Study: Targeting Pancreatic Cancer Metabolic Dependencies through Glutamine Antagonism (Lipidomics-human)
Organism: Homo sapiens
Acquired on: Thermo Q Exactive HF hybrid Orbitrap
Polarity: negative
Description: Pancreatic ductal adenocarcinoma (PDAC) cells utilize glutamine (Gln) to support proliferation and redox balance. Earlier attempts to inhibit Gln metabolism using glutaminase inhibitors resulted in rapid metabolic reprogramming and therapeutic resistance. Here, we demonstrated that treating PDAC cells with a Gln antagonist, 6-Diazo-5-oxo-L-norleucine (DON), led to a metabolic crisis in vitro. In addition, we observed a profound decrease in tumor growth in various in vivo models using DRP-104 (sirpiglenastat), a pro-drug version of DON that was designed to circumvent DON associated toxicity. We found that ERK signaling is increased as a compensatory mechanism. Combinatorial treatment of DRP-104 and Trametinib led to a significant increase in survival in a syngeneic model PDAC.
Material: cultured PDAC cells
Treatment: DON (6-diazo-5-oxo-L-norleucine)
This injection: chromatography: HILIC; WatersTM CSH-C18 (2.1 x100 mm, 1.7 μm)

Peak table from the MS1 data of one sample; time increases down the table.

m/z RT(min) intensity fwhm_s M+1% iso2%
177.077 3.67 3.8e4 13 - -
94.996 3.67 3.8e4 43 - -
166.978 3.69 3.3e4 10 - -
91.037 3.69 2.9e4 19 - -
234.076 3.69 2.5e4 25 - -
154.946 3.71 3.8e4 21 - -
371.058 3.71 2.6e4 18 - -
91.006 3.71 2.3e4 39 - -
121.494 3.73 4.7e4 9 - -
121.450 3.73 4.0e4 9 - -
157.122 3.73 3.9e4 41 - -
485.880 3.73 2.0e4 17 - -
177.077 3.75 3.7e4 17 - -
144.055 3.75 3.6e4 63 - -
108.019 3.75 3.5e4 9 - -
202.072 3.75 2.5e4 72 - -
77.732 3.75 2.5e4 8 - -
77.755 3.75 2.5e4 33 - -
166.017 3.77 1.1e5 8 - -
81.045 3.77 9.9e4 62 - -
95.024 3.77 3.9e4 17 - -
172.062 3.77 3.6e4 20 - -
96.055 3.77 3.1e4 62 - -
138.066 3.77 2.7e4 19 - -
149.045 3.77 2.4e4 33 - -
134.071 3.77 2.1e4 12 - -
156.942 3.80 2.5e4 38 - -
147.067 3.82 5.5e4 15 - -
107.933 3.82 3.6e4 35 - -
135.970 3.82 2.9e4 61 - -
188.092 3.82 2.4e4 24 - -
250.091 3.82 2.3e4 45 - -
121.517 3.82 2.1e4 17 - -
146.072 3.84 2.3e4 21 - -
152.037 3.84 2.2e4 8 - -
159.067 3.86 1.3e5 4 - -
90.009 3.86 1.3e5 5 6 -
122.035 3.86 1.1e5 5 - -
136.050 3.86 1.0e5 20 - -
186.078 3.86 1.0e5 15 - -
148.051 3.86 9.1e4 15 - -
147.066 3.86 6.8e4 15 - -
175.062 3.86 6.5e4 19 - -
150.066 3.86 6.4e4 15 - -
172.062 3.86 5.9e4 4 - -
166.016 3.86 5.0e4 7 - -
213.089 3.86 4.4e4 65 - -
198.077 3.86 4.4e4 29 - -
134.035 3.86 4.2e4 21 - -
162.067 3.86 4.1e4 16 - -
146.071 3.86 3.9e4 13 - -
190.073 3.86 3.7e4 21 - -
185.082 3.86 3.7e4 20 - -
173.082 3.86 3.7e4 21 - -
82.029 3.86 3.6e4 17 - -
107.056 3.86 3.4e4 7 - -
216.088 3.86 3.3e4 29 - -
89.013 3.86 3.3e4 5 - -
184.061 3.86 3.1e4 13 - -
200.094 3.86 3.0e4 10 - -
202.073 3.86 2.9e4 7 - -
158.047 3.86 2.8e4 5 - -
214.072 3.86 2.6e4 22 - -
94.997 3.86 2.6e4 12 - -
149.046 3.86 2.6e4 8 - -
187.062 3.86 2.5e4 13 - -
156.056 3.86 2.5e4 22 - -
203.093 3.86 2.5e4 8 - -
204.088 3.86 2.5e4 15 - -
160.050 3.86 2.4e4 25 - -
116.024 3.86 2.3e4 9 - -
183.066 3.86 2.1e4 21 - -
119.060 3.86 2.0e4 51 - -
169.051 3.86 2.0e4 9 - -
124.050 3.88 4.2e4 24 - -
68.013 3.91 2.5e4 7 - -
114.935 3.95 8.1e4 19 - -
169.097 3.95 4.2e4 34 - -
121.496 3.95 3.7e4 19 - -
121.452 3.95 2.8e4 16 - -
170.996 3.95 2.3e4 19 - -
162.959 3.95 2.2e4 49 - -
152.037 4.00 3.9e4 11 - -
121.453 4.02 2.1e4 7 - -
152.038 4.04 4.3e4 19 - -
134.035 4.07 5.0e4 51 - -
94.963 4.07 3.7e4 68 - -
106.060 4.09 7.7e4 13 - -
82.029 4.09 3.3e4 6 - -
204.123 4.09 2.6e4 22 - -
121.453 4.09 2.4e4 7 - -
188.092 4.09 2.1e4 35 - -
154.946 4.11 5.1e4 22 - -
170.996 4.11 2.5e4 26 - -
175.062 4.14 3.2e4 29 - -
106.020 4.16 9.8e4 12 - -
148.051 4.16 8.0e4 26 - -
107.015 4.16 4.7e4 15 - -
108.038 4.16 3.7e4 32 - -
125.899 4.16 3.2e4 17 - -
189.078 4.16 2.6e4 23 - -
94.997 4.16 2.3e4 6 - -
114.935 4.18 7.6e4 11 - -
108.019 4.20 4.2e4 18 - -
177.077 4.20 3.5e4 18 - -
173.082 4.20 2.5e4 53 - -
121.451 4.20 2.3e4 22 - -
123.055 4.23 5.8e4 92 - -
150.001 4.23 4.1e4 14 - -
144.056 4.23 2.4e4 36 - -
157.123 4.25 3.5e4 98 - -
121.028 4.27 1.2e5 29 - -
162.902 4.27 2.4e4 12 - -
94.963 4.30 2.6e4 5 - -
107.016 4.30 2.5e4 7 - -
114.935 4.32 6.9e4 8 - -
190.054 4.34 7.8e4 39 - -
216.106 4.34 4.8e4 41 - -
175.062 4.34 3.2e4 35 - -
125.034 4.36 4.4e4 21 - -
94.963 4.38 3.8e4 15 - -
170.996 4.38 3.1e4 32 - -
106.020 4.41 8.2e4 7 - -
107.056 4.41 3.5e4 7 - -
162.067 4.41 3.3e4 12 - -
106.060 4.43 8.0e4 7 - -
82.029 4.43 4.0e4 15 - -
162.959 4.43 3.0e4 37 - -
173.083 4.43 2.7e4 24 - -
121.451 4.43 2.2e4 9 - -
121.040 4.45 3.9e4 19 - -
199.076 4.47 5.1e4 36 - -
156.942 4.47 3.5e4 39 - -
106.020 4.50 8.2e4 7 - -
121.496 4.54 2.3e4 23 - -
106.060 4.59 7.8e4 7 - -
165.077 4.59 3.3e4 26 - -
176.037 4.59 2.4e4 15 - -
171.067 4.61 1.2e5 24 - -
130.040 4.61 1.1e5 15 - -
106.021 4.61 8.5e4 15 - -
136.050 4.61 7.2e4 31 - -
165.077 4.61 4.7e4 26 - -
175.062 4.61 4.5e4 34 - -
198.078 4.61 3.9e4 32 - -
107.016 4.61 3.8e4 7 - -
177.077 4.61 3.8e4 51 - -
189.077 4.61 3.7e4 19 - -
190.073 4.61 3.6e4 61 - -
108.039 4.61 3.6e4 23 - -
107.055 4.61 3.4e4 17 - -
172.062 4.61 3.2e4 27 - -
225.088 4.61 2.9e4 80 - -
200.093 4.61 2.1e4 34 - -
214.072 4.61 2.0e4 30 - -
114.935 4.65 7.2e4 13 - -
176.038 4.65 3.1e4 31 - -
94.962 4.68 4.0e4 12 - -
146.965 4.70 7.0e4 9 - -
146.964 4.72 3.2e4 8 - -
121.028 4.72 2.5e4 20 - -
177.078 4.72 2.4e4 15 - -
77.755 4.72 2.2e4 19 - -
121.453 4.72 2.1e4 18 - -
125.898 4.74 2.7e4 20 - -
108.019 4.74 2.1e4 18 - -
121.498 4.74 2.1e4 18 - -
77.732 4.74 2.0e4 11 - -
148.051 4.77 6.7e4 7 - -
106.020 4.79 6.6e4 12 - -
156.942 4.81 5.2e4 30 - -
107.015 4.81 3.0e4 24 - -
154.946 4.85 7.8e4 16 - -
157.051 4.90 1.0e5 13 8 -
82.029 4.90 3.0e4 14 - -
189.078 4.90 2.5e4 19 - -
121.495 4.90 2.3e4 9 - -
144.056 4.90 2.3e4 11 - -
121.451 4.90 2.3e4 5 - -
218.103 4.90 2.1e4 34 - -
121.496 4.92 2.7e4 14 - -
173.082 4.92 2.2e4 13 - -
106.059 4.95 8.3e4 12 - -
107.055 4.95 3.8e4 13 - -
190.073 4.95 2.6e4 40 - -
149.046 4.95 2.3e4 16 - -
106.020 4.99 8.5e4 7 - -
148.050 4.99 7.1e4 15 - -
159.067 4.99 6.0e4 15 - -
122.035 4.99 5.9e4 20 - -
107.015 4.99 3.8e4 12 - -
82.029 4.99 3.7e4 5 - -
162.067 4.99 3.1e4 31 - -
108.038 4.99 2.5e4 31 - -
107.024 4.99 2.2e4 15 - -
121.040 4.99 2.1e4 15 - -
202.073 4.99 2.0e4 20 - -
120.055 5.01 1.4e5 11 - -
198.078 5.01 2.6e4 18 - -
114.935 5.06 6.6e4 14 - -
170.996 5.08 4.1e4 21 - -
125.899 5.08 3.2e4 12 - -
107.933 5.08 2.8e4 23 - -
134.864 5.10 2.8e4 17 - -
175.062 5.12 2.1e4 11 - -
169.097 5.15 5.0e4 41 - -
94.963 5.15 4.6e4 26 - -
137.034 5.15 2.1e4 23 - -
121.497 5.17 2.6e4 12 - -
77.733 5.17 2.1e4 10 - -
150.055 5.19 8.1e4 11 - -
191.082 5.19 6.9e4 23 - -
121.499 5.19 2.0e4 11 - -
162.959 5.22 5.4e4 45 - -
188.939 5.22 3.7e4 31 - -
107.015 5.22 2.8e4 11 - -
188.938 5.26 3.5e4 76 - -
114.935 5.29 6.8e4 17 - -
122.966 5.29 3.6e4 136 - -
199.076 5.29 3.3e4 33 - -
309.051 5.31 2.0e4 19 - -
107.933 5.36 2.9e4 46 - -
171.067 5.38 8.3e4 8 - -
148.051 5.38 2.7e4 49 - -
77.755 5.38 2.1e4 17 - -
133.051 5.40 1.1e5 7 - -
163.062 5.40 8.4e4 7 - -
130.040 5.40 7.9e4 7 - -
106.021 5.40 6.2e4 10 - -
159.067 5.40 3.8e4 26 - -
121.496 5.40 3.3e4 7 - -
172.062 5.40 2.9e4 10 - -
121.451 5.40 2.9e4 4 - -
107.015 5.40 2.8e4 15 - -
177.077 5.40 2.6e4 11 - -
77.732 5.40 2.5e4 5 - -
77.754 5.40 2.2e4 5 - -
68.013 5.40 2.1e4 7 - -
116.024 5.40 2.1e4 8 - -
125.898 5.42 3.3e4 8 - -
134.864 5.45 2.1e4 22 - -
204.066 5.47 7.5e4 16 9 -
79.956 5.47 4.0e4 22 - -
355.024 5.47 3.9e4 13 - -
79.956 5.47 2.7e4 22 - -
206.010 5.47 2.6e4 8 - -
156.942 5.49 6.4e4 39 - -
250.995 5.49 5.6e4 20 - -
339.982 5.49 3.8e4 17 - -
77.733 5.49 2.3e4 12 - -
87.044 5.49 2.3e4 69 - -
206.009 5.51 2.6e4 17 - -
157.122 5.54 3.6e4 30 - -
121.454 5.54 2.7e4 9 - -
121.498 5.56 3.0e4 11 - -
121.475 5.56 2.1e4 19 - -
77.756 5.56 2.0e4 13 - -
106.020 5.58 4.4e4 5 - -
202.090 5.58 3.4e4 24 - -
77.732 5.58 2.4e4 9 - -
136.051 5.58 2.2e4 19 - -
107.015 5.58 2.1e4 5 - -
91.005 5.58 2.1e4 8 - -
121.452 5.60 3.0e4 7 - -
121.496 5.60 2.8e4 4 - -
77.755 5.60 2.4e4 5 - -
120.056 5.63 1.4e5 5 - -
130.040 5.63 1.4e5 5 - -
148.050 5.63 1.3e5 7 - -
157.051 5.63 1.2e5 10 - -
171.067 5.63 1.1e5 8 - -
105.045 5.63 1.1e5 5 - -
118.040 5.63 9.7e4 5 - -
122.035 5.63 9.5e4 5 - -
136.050 5.63 9.4e4 10 - -
90.008 5.63 8.5e4 5 - -
106.020 5.63 8.4e4 8 - -
159.066 5.63 8.2e4 5 - -
186.077 5.63 8.1e4 5 - -
106.059 5.63 7.6e4 8 - -
134.035 5.63 6.5e4 5 - -
147.066 5.63 5.5e4 7 - -
175.061 5.63 4.2e4 7 - -
124.050 5.63 4.2e4 8 - -
68.013 5.63 4.1e4 5 - -
172.062 5.63 3.8e4 5 - -
177.078 5.63 3.5e4 12 - -
189.077 5.63 3.5e4 7 - -
107.015 5.63 3.5e4 8 - -
198.077 5.63 3.4e4 7 - -
162.067 5.63 3.3e4 7 - -
107.024 5.63 3.2e4 8 - -
202.072 5.63 3.0e4 7 - -
174.078 5.63 2.1e4 10 - -
192.033 5.67 6.2e4 20 - -
169.097 5.67 5.0e4 42 9 -
199.076 5.67 2.1e4 10 - -
134.074 5.69 3.2e4 6 - -
121.455 5.72 2.3e4 5 - -
121.499 5.72 2.2e4 12 - -
114.935 5.74 6.5e4 8 - -
220.039 5.74 2.2e4 19 - -
125.898 5.74 2.1e4 15 - -
134.074 5.76 5.5e4 15 - -
94.996 5.76 5.3e4 26 - -
122.035 5.76 3.3e4 6 - -
134.864 5.76 2.3e4 20 - -
288.071 5.79 3.9e4 22 - -
134.019 5.79 3.9e4 23 - -
329.084 5.79 2.6e4 20 - -
121.455 5.79 2.4e4 17 - -
186.078 5.81 3.4e4 32 - -
302.065 5.83 2.1e4 22 - -
150.067 5.83 2.1e4 9 - -
133.051 5.85 5.5e4 12 - -
136.018 5.85 4.2e4 9 - -
175.062 5.87 2.5e4 8 - -
87.008 5.90 6.0e4 17 - -
134.075 5.90 4.6e4 17 - -
199.075 5.92 2.4e4 32 - -
399.108 5.92 2.2e4 16 - -
218.160 5.94 4.2e4 9 - -
122.035 5.94 2.0e4 17 - -
114.935 5.96 6.8e4 16 - -
218.044 5.96 4.0e4 11 - -
430.075 5.96 2.5e4 23 - -
136.018 5.98 7.5e4 15 - -
121.500 5.98 2.1e4 5 - -
125.899 6.01 3.6e4 32 - -
106.060 6.01 3.0e4 13 - -
429.071 6.03 1.3e5 23 - -
114.935 6.05 5.9e4 9 - -
145.051 6.07 1.4e5 8 - -
131.035 6.07 1.2e5 5 - -
94.996 6.07 5.4e4 11 - -
171.067 6.07 3.7e4 8 - -
148.051 6.07 3.2e4 15 - -
159.067 6.07 2.7e4 24 - -
124.031 6.07 2.5e4 15 - -
121.499 6.07 2.3e4 23 - -
121.455 6.07 2.2e4 27 - -
218.046 6.12 4.3e4 17 - -
88.039 6.14 8.9e4 35 - -
94.963 6.14 5.7e4 25 - -
125.899 6.14 5.0e4 9 - -
218.044 6.14 4.3e4 15 - -
79.956 6.14 3.9e4 15 - -
240.084 6.14 3.1e4 21 - -
121.497 6.14 2.4e4 13 - -
162.959 6.18 6.1e4 39 - -
94.996 6.18 5.6e4 5 - -
116.933 6.18 4.5e4 177 - -
106.060 6.18 2.4e4 7 - -
123.055 6.23 2.3e4 34 - -
94.996 6.25 5.1e4 7 - -
120.055 6.25 3.6e4 20 - -
106.020 6.25 3.5e4 14 - -
121.453 6.25 2.1e4 7 - -
100.984 6.27 3.7e4 140 - -
194.905 6.29 6.4e4 67 12 -
121.455 6.29 2.0e4 11 - -
156.942 6.32 1.2e5 45 - -
114.935 6.32 7.0e4 20 - -
228.931 6.32 4.6e4 133 - -
130.050 6.36 1.4e5 15 - -
222.914 6.36 5.7e4 41 - -
106.060 6.36 2.9e4 14 - -
125.899 6.39 4.9e4 22 - -
262.907 6.39 2.8e4 41 - -
190.072 6.41 1.3e5 15 4 -
188.939 6.41 3.5e4 61 - -
94.963 6.43 5.2e4 8 - -
173.957 6.43 3.7e4 22 17 -
162.959 6.46 6.4e4 24 - -
114.935 6.46 4.9e4 8 - -
135.044 6.46 4.1e4 17 - -
355.015 6.46 2.3e4 15 18 -
181.006 6.50 4.0e4 18 - -
163.062 6.50 3.7e4 22 - -
94.997 6.50 3.0e4 7 - -
163.039 6.50 2.9e4 15 - -
120.056 6.50 2.5e4 7 - -
121.496 6.50 2.4e4 16 - -
121.451 6.50 2.4e4 10 - -
172.916 6.50 2.2e4 9 - -
173.956 6.53 5.0e4 34 11 -
93.000 6.53 3.2e4 30 - -
121.497 6.53 2.3e4 17 - -
194.939 6.53 2.1e4 48 - -
118.917 6.55 2.1e4 32 - -
106.059 6.57 3.5e4 8 - -
90.009 6.57 3.1e4 10 - -
181.093 6.57 2.2e4 17 - -
91.029 6.60 8.4e4 18 - -
145.051 6.60 6.8e4 20 4 -
163.062 6.60 4.4e4 11 - -
120.055 6.60 4.2e4 7 - -
122.035 6.60 2.2e4 7 - -
188.939 6.62 2.4e4 14 - -
298.105 6.64 5.7e4 21 13 -
